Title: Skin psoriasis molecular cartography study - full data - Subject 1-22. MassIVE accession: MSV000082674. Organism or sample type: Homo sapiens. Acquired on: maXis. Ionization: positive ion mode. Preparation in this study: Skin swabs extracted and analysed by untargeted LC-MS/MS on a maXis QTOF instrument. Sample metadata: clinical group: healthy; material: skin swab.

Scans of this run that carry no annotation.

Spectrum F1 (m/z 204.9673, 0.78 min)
mass/charge	RelativeIntensity
188.069	100
170.060	19
189.074	17
181.943	10
188.027	6
189.810	4

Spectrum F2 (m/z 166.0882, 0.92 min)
mass/charge	RelativeIntensity
166.086	100
120.081	89
149.058	9
121.082	7
103.055	3
143.995	2

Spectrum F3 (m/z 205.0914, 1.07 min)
mass/charge	RelativeIntensity
188.070	100
146.060	12
182.988	10
144.988	9
189.073	8
163.002	7
159.088	5
182.951	5

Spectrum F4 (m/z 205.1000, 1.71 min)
mass/charge	RelativeIntensity
188.070	100
205.098	21
189.072	18
146.061	15
159.090	8
144.082	3
181.168	3
170.056	3
184.975	2

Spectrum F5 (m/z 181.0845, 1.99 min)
mass/charge	RelativeIntensity
159.968	100
139.968	38
125.063	32
105.032	32
157.971	25
97.969	23

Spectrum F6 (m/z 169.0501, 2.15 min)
mass/charge	RelativeIntensity
169.047	100
141.054	26
151.108	14
151.037	13

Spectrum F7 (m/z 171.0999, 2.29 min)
mass/charge	RelativeIntensity
171.102	100
152.951	16
145.012	15

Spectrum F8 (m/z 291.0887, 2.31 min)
mass/charge	RelativeIntensity
139.037	100
291.088	97
123.043	60
165.054	58
273.082	20
207.049	18
140.041	17
250.080	13
250.115	12
130.089	11
124.049	11
267.024	10
160.060	10
161.056	10
179.066	9
207.134	7

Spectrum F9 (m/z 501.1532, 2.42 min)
mass/charge	RelativeIntensity
501.160	100
125.036	17
422.881	12
243.085	11
186.092	11
440.842	10
283.148	9
317.075	8
332.210	6
377.082	3
458.080	3
343.113	3

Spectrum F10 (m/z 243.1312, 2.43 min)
mass/charge	RelativeIntensity
197.128	100
243.133	75
132.103	21
225.125	14
214.114	11
223.089	11
207.066	10
86.093	10
183.179	10
198.137	9
183.097	8
207.138	7
226.141	7

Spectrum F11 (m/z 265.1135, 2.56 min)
mass/charge	RelativeIntensity
265.113	100
109.101	26
223.057	18
189.083	17
144.985	17
97.100	13
173.040	8

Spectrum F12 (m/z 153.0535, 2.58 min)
mass/charge	RelativeIntensity
153.057	100
126.067	7

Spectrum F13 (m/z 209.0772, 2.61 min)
mass/charge	RelativeIntensity
209.074	100
168.072	25
162.009	24
184.972	24
125.985	13

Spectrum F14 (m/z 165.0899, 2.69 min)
mass/charge	RelativeIntensity
165.088	100
123.042	21
143.999	14
102.972	10

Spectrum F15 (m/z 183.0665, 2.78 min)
mass/charge	RelativeIntensity
159.967	100
141.963	99
155.070	86
113.962	65
123.044	54
86.098	48
124.046	47
140.050	45
125.060	37
97.972	37
158.844	14

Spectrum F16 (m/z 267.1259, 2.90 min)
mass/charge	RelativeIntensity
249.111	100
250.114	16
187.075	13
175.072	12
171.075	7
250.146	7
198.951	7
174.066	7
251.146	6
216.089	6
251.053	6
265.181	6
204.077	6
131.087	5
249.028	5
220.096	5
159.083	5
161.142	5
170.832	3

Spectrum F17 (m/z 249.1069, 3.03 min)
mass/charge	RelativeIntensity
167.077	100
187.074	99
190.130	96
173.098	63
161.061	61
221.079	59
231.100	52
173.063	51
205.072	51

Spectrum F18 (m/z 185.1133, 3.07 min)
mass/charge	RelativeIntensity
185.115	100
163.113	24
127.093	8
114.967	6

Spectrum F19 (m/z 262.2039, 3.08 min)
mass/charge	RelativeIntensity
227.164	100
209.153	71
127.111	38
228.172	24
191.037	19
194.124	19
116.963	18
239.972	14
133.102	13
171.094	5

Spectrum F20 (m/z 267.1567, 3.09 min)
mass/charge	RelativeIntensity
267.156	100
249.112	14
187.081	3
250.110	2
124.085	2
265.145	2
224.019	2
248.117	2
239.153	2
226.896	1
204.079	1
250.140	1
237.115	1
231.096	1
219.104	1

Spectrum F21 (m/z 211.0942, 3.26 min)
mass/charge	RelativeIntensity
211.092	100
209.082	20
151.117	14
168.069	8
164.070	7
141.090	7

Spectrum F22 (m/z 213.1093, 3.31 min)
mass/charge	RelativeIntensity
213.111	100
125.986	11
195.124	11
205.015	11
162.007	10
149.932	9
110.101	8
172.957	7
168.071	2

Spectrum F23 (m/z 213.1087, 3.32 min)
mass/charge	RelativeIntensity
213.109	100
184.970	15
144.996	12
158.926	7

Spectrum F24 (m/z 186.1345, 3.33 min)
mass/charge	RelativeIntensity
163.116	100
181.126	43
164.114	30
167.104	19
150.100	18
162.997	18
162.002	12
145.103	11
127.095	9
95.043	3

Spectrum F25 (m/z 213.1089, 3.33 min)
mass/charge	RelativeIntensity
213.113	100
162.008	26
195.144	16
149.938	16
185.027	14
89.058	7

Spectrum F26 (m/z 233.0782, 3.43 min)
mass/charge	RelativeIntensity
233.077	100
86.098	5
157.099	4
173.940	4

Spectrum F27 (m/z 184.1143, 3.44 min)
mass/charge	RelativeIntensity
184.116	100
165.161	18
181.136	16
162.098	14
126.080	11
161.100	11
156.131	10
143.089	8

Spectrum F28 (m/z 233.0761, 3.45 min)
mass/charge	RelativeIntensity
233.078	100
186.003	14
155.065	11
217.072	9

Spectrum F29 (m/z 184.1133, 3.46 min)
mass/charge	RelativeIntensity
184.115	100
161.100	73
179.108	28
131.973	19
166.086	13
160.976	11
162.101	10
95.018	10
143.094	10
177.977	9
123.078	8
180.106	8
163.109	7
169.083	7

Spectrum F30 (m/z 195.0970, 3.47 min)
mass/charge	RelativeIntensity
195.100	100
135.043	94
149.023	94
191.023	69
81.867	37

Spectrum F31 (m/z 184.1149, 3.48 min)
mass/charge	RelativeIntensity
184.113	100
161.096	49
112.121	15
163.106	13
97.103	13
113.027	12
97.971	12
143.088	10
77.010	9
133.030	9
158.028	8
171.101	8
145.102	8
161.941	4

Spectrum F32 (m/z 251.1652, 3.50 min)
mass/charge	RelativeIntensity
127.109	100
179.116	89
233.158	72
163.044	70
202.992	32

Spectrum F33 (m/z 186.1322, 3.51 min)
mass/charge	RelativeIntensity
186.133	100
163.115	49
145.111	23
181.128	20
146.109	16
181.944	14

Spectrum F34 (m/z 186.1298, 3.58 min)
mass/charge	RelativeIntensity
163.115	100
186.131	82
181.126	22
180.027	12
93.034	12
169.116	11
181.951	11
79.020	11
182.128	10
177.021	6
140.112	4
167.100	2

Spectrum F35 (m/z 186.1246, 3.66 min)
mass/charge	RelativeIntensity
163.114	100
181.126	47
145.103	14
131.054	10
165.131	9
165.109	9
181.956	9
182.134	8
127.093	7
99.065	7
182.118	7
80.997	6
169.122	5
164.888	3
182.886	3
180.876	3

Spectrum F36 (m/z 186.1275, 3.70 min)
mass/charge	RelativeIntensity
163.116	100
181.124	46
123.080	13
164.120	11
127.094	10
99.050	9
107.057	9
146.102	8
182.129	7
145.103	7
163.945	6
167.108	6
84.046	6
125.099	6
165.120	6
116.001	5
103.056	5
180.991	3

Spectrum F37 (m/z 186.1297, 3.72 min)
mass/charge	RelativeIntensity
163.113	100
186.130	87
181.124	51
145.104	18
127.093	13
182.128	9
164.114	8
127.075	6
146.106	6
176.855	4

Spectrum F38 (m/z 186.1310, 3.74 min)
mass/charge	RelativeIntensity
186.129	100
163.117	85
181.122	22
181.948	12
182.128	10
93.036	9
136.956	9
164.117	9
167.113	8
91.957	7
145.095	7
117.073	7
162.002	7

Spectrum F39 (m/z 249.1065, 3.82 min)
mass/charge	RelativeIntensity
249.108	100
111.122	14
165.110	11
107.088	10
207.972	8
152.972	8
191.016	7
95.050	5

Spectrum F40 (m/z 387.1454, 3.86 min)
mass/charge	RelativeIntensity
351.118	100
369.132	92
337.106	53
277.083	47
319.098	40
129.074	39
149.052	32
297.149	30
283.099	30
220.087	30
263.069	30
167.071	27
195.106	27
259.080	27
182.049	26
328.138	25
360.981	25
340.122	25
181.972	24
234.074	24
194.158	23
289.051	23

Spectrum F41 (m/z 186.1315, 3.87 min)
mass/charge	RelativeIntensity
163.114	100
186.130	57
181.125	32
164.119	13
165.020	10
145.098	9
93.040	9
127.094	9
163.078	8
181.007	7
176.026	7
147.085	6
144.084	3

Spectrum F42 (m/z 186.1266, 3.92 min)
mass/charge	RelativeIntensity
163.114	100
181.125	21
164.117	13
127.094	12
127.055	5
128.094	5
145.097	5
115.057	4
118.944	4
135.080	3

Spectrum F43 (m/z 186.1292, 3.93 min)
mass/charge	RelativeIntensity
163.113	100
186.130	97
181.130	34
167.113	13
182.128	10
93.035	10
107.057	7
99.062	7
183.128	6
161.096	6
82.945	5
179.108	5
146.108	4
164.105	4
164.002	2

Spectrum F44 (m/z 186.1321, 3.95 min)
mass/charge	RelativeIntensity
186.131	100
163.114	57
181.125	37
125.064	9
93.032	6
89.040	4
129.087	4
117.072	4
182.126	4
177.016	3
164.111	3
162.003	2

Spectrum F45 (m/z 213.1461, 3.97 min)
mass/charge	RelativeIntensity
213.145	100
162.009	25
143.997	22
157.089	15
151.107	4

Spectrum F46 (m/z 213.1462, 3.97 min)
mass/charge	RelativeIntensity
213.146	100
127.098	18
111.122	9
176.151	8

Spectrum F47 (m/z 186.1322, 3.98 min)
mass/charge	RelativeIntensity
163.114	100
186.129	67
181.125	22
127.093	15
182.129	8
164.114	7
145.106	7
161.097	7
95.016	6
83.086	4
98.033	4
162.008	4
127.027	3
159.115	3
183.138	3
169.125	3
105.056	3
99.062	2
157.082	2

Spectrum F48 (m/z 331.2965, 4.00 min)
mass/charge	RelativeIntensity
331.298	100
212.201	88
213.202	30
177.012	22
209.072	22
307.056	22
149.062	21
329.092	21
194.141	20
279.139	20
263.958	19
229.015	18
165.137	16
307.205	16
209.118	15
137.060	15
277.184	15
223.116	14
251.171	14
231.106	14
289.209	13
105.073	11

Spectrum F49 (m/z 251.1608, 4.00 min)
mass/charge	RelativeIntensity
251.165	100
173.126	10
173.000	9
234.163	9
209.034	8
205.088	5
233.135	5

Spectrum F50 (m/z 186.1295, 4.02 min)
mass/charge	RelativeIntensity
163.115	100
186.129	49
181.124	40
145.107	18
164.119	12
182.123	8
127.095	4
121.071	4
169.149	3
97.098	3
181.951	3
143.070	3
117.074	2
127.967	2
169.094	2

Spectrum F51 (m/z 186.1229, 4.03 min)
mass/charge	RelativeIntensity
163.114	100
181.124	39
145.103	23
164.115	8
79.024	6
121.074	5
103.056	5
128.097	5
77.004	4
99.971	3
151.068	3
158.144	3
183.124	3
127.093	3
164.058	3
173.012	2

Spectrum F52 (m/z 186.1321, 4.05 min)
mass/charge	RelativeIntensity
163.114	100
186.130	68
181.123	36
145.103	33
125.031	6
121.072	6
127.084	5
164.120	4
182.120	3
117.069	3
147.102	3
167.137	3
146.965	3

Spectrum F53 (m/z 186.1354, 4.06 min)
mass/charge	RelativeIntensity
163.114	100
181.126	62
164.117	21
145.103	9
146.110	6
162.002	4
109.099	4
86.094	4
97.035	4
169.149	3

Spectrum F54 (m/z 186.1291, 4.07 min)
mass/charge	RelativeIntensity
186.131	100
163.115	88
181.126	39
145.104	14
164.117	12
182.126	10
121.067	8
79.022	7
95.016	7
127.095	6
107.054	6
99.062	5
93.038	4
75.027	4
171.815	4
161.095	4
179.005	4
177.006	4
163.944	2
153.053	2

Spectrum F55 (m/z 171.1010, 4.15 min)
mass/charge	RelativeIntensity
171.099	100
125.099	31
107.078	28
101.023	24
99.049	20
93.068	14
109.097	14
111.046	13
162.007	13
154.092	12
97.101	8

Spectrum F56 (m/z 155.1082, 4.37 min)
mass/charge	RelativeIntensity
109.101	100
155.105	53
137.097	32
95.085	18

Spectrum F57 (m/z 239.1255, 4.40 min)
mass/charge	RelativeIntensity
239.124	100
163.081	12
221.122	10
109.059	8

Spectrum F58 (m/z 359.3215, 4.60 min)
mass/charge	RelativeIntensity
240.232	100
359.326	37
241.239	19
357.171	4
139.055	3
183.176	3
308.209	3
152.084	3
245.160	3
320.250	2
173.132	2
292.891	2
329.174	2
120.098	2
323.191	2

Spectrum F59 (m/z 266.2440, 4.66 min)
mass/charge	RelativeIntensity
266.246	100
205.037	13
171.138	12
248.134	11
248.237	11
157.097	10
233.072	10
249.230	9
249.140	8
189.095	7
239.047	7
236.241	7
264.218	3

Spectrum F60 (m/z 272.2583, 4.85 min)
mass/charge	RelativeIntensity
254.244	100
272.261	80
83.047	16
99.084	16
171.146	15
261.052	15
207.167	13
255.249	11
216.981	10
202.010	9
214.987	4

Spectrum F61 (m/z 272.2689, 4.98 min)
mass/charge	RelativeIntensity
254.248	100
255.252	23
236.239	10
224.237	9
255.156	7
233.062	6
125.098	6
170.191	5
107.092	5
244.038	4
183.172	4
137.059	4
228.914	4
258.133	4
266.906	4
205.115	3
237.241	3
263.063	3

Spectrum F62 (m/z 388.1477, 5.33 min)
mass/charge	RelativeIntensity
119.048	100
365.130	58
383.149	40
267.124	34
257.143	34
131.071	26
137.062	22
384.142	20
113.062	16
268.121	12
367.111	12
239.133	12
275.160	11
114.058	10
277.151	10
249.105	9
231.053	9
109.104	8
177.111	8
350.300	8
105.077	8
351.186	7

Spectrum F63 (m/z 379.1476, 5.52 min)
mass/charge	RelativeIntensity
379.147	100
366.098	10
190.124	10
259.092	10
204.060	9
281.176	9
313.025	9
157.101	8
267.151	7
375.118	7
372.925	7
345.216	6
374.140	4
231.149	2
